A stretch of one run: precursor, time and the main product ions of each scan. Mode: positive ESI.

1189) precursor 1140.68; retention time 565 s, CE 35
mass=1010.57, height=3
mass=1011.69, height=4
mass=1055.75, height=3
mass=1081.60, height=100
mass=1082.63, height=59
mass=1083.65, height=23
mass=1084.66, height=6
mass=1121.77, height=43
mass=1122.64, height=26
mass=1123.62, height=8
mass=1124.73, height=4

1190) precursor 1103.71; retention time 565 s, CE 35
mass=339.34, height=6
mass=485.41, height=13
mass=486.38, height=11
mass=487.32, height=7
mass=607.32, height=14
mass=647.42, height=26
mass=648.42, height=12
mass=665.33, height=100
mass=666.35, height=36
mass=667.31, height=12
mass=834.27, height=8
mass=891.60, height=7
mass=892.42, height=14
mass=1043.43, height=38
mass=1044.45, height=17
mass=1045.56, height=7
mass=1083.59, height=18
mass=1084.58, height=11

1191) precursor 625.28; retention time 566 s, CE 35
mass=194.95, height=3
mass=308.28, height=3
mass=321.99, height=3
mass=354.43, height=3
mass=363.12, height=7
mass=381.29, height=10
mass=395.24, height=14
mass=396.44, height=9
mass=411.34, height=4
mass=413.28, height=47
mass=414.36, height=15
mass=416.35, height=3
mass=450.33, height=3
mass=593.51, height=22
mass=607.29, height=100
mass=608.43, height=43
mass=609.25, height=3

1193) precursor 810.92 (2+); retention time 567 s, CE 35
mass=658.17, height=3
mass=666.10, height=18
mass=680.14, height=61
mass=681.13, height=11
mass=722.74, height=13
mass=727.84, height=7
mass=736.63, height=100
mass=737.63, height=20
mass=788.16, height=17
mass=789.16, height=4
mass=793.76, height=10
mass=994.53, height=4
mass=1065.59, height=11
mass=1066.60, height=4
mass=1164.60, height=19
mass=1165.58, height=12
mass=1221.66, height=10
mass=1222.55, height=5

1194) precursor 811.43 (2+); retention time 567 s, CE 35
mass=665.88, height=13
mass=666.53, height=10
mass=680.09, height=61
mass=681.06, height=11
mass=722.36, height=10
mass=723.17, height=10
mass=728.25, height=4
mass=736.63, height=100
mass=737.64, height=22
mass=788.18, height=16
mass=789.07, height=4
mass=793.24, height=10
mass=794.26, height=5
mass=1065.47, height=7
mass=1164.53, height=19
mass=1165.53, height=11
mass=1221.66, height=9
mass=1222.62, height=5

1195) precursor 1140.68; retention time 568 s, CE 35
mass=1010.50, height=4
mass=1012.70, height=3
mass=1053.61, height=4
mass=1081.69, height=100
mass=1082.73, height=68
mass=1083.68, height=23
mass=1084.66, height=6
mass=1111.79, height=5
mass=1121.70, height=48
mass=1122.68, height=27
mass=1123.70, height=13

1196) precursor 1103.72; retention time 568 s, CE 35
mass=339.30, height=6
mass=485.30, height=13
mass=486.47, height=9
mass=514.43, height=7
mass=607.36, height=8
mass=647.44, height=22
mass=648.52, height=11
mass=665.33, height=100
mass=666.35, height=52
mass=667.41, height=12
mass=859.42, height=5
mass=874.58, height=9
mass=892.38, height=15
mass=893.54, height=8
mass=1043.46, height=40
mass=1044.58, height=24
mass=1083.66, height=20
mass=1084.71, height=17

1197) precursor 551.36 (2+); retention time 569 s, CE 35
mass=210.16, height=9
mass=324.25, height=66
mass=325.36, height=12
mass=438.30, height=11
mass=446.47, height=5
mass=478.74, height=4
mass=494.97, height=8
mass=536.34, height=9
mass=621.54, height=5
mass=632.42, height=9
mass=633.44, height=5
mass=720.50, height=12
mass=778.28, height=100
mass=779.34, height=48
mass=780.24, height=6
mass=859.52, height=14
mass=988.58, height=22
mass=989.58, height=5

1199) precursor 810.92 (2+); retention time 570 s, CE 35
mass=665.90, height=9
mass=666.69, height=9
mass=680.09, height=46
mass=681.07, height=10
mass=722.38, height=8
mass=723.16, height=9
mass=727.81, height=6
mass=736.61, height=100
mass=737.58, height=17
mass=788.12, height=15
mass=789.06, height=4
mass=793.57, height=5
mass=1065.51, height=6
mass=1066.45, height=4
mass=1164.58, height=14
mass=1165.59, height=12
mass=1221.62, height=5
mass=1222.56, height=5

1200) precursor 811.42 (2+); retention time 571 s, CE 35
mass=666.14, height=19
mass=667.12, height=4
mass=680.12, height=55
mass=681.12, height=11
mass=722.62, height=14
mass=723.69, height=4
mass=727.72, height=7
mass=736.64, height=100
mass=737.64, height=20
mass=788.08, height=16
mass=793.27, height=8
mass=794.25, height=4
mass=1065.59, height=7
mass=1066.59, height=5
mass=1164.53, height=18
mass=1165.62, height=13
mass=1221.63, height=10
mass=1222.65, height=5

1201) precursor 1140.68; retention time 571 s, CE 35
mass=1012.76, height=4
mass=1053.64, height=3
mass=1081.65, height=100
mass=1082.66, height=63
mass=1083.66, height=20
mass=1084.60, height=5
mass=1121.73, height=42
mass=1122.67, height=18
mass=1123.80, height=9

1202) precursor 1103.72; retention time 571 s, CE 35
mass=339.28, height=6
mass=485.27, height=11
mass=486.47, height=16
mass=504.24, height=6
mass=536.40, height=6
mass=607.32, height=8
mass=632.48, height=9
mass=647.28, height=29
mass=648.33, height=6
mass=665.28, height=100
mass=666.30, height=36
mass=667.58, height=14
mass=892.54, height=11
mass=1043.44, height=34
mass=1044.52, height=20
mass=1045.45, height=8
mass=1083.53, height=18
mass=1084.57, height=12

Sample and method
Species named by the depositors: Solanum melongena
Mass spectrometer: LTQ-FT (Thermo Fisher Scientific)
Sample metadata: tissue: flesh of fruit; organism: Solanum melongena; cultivar: Senryounigou
Title: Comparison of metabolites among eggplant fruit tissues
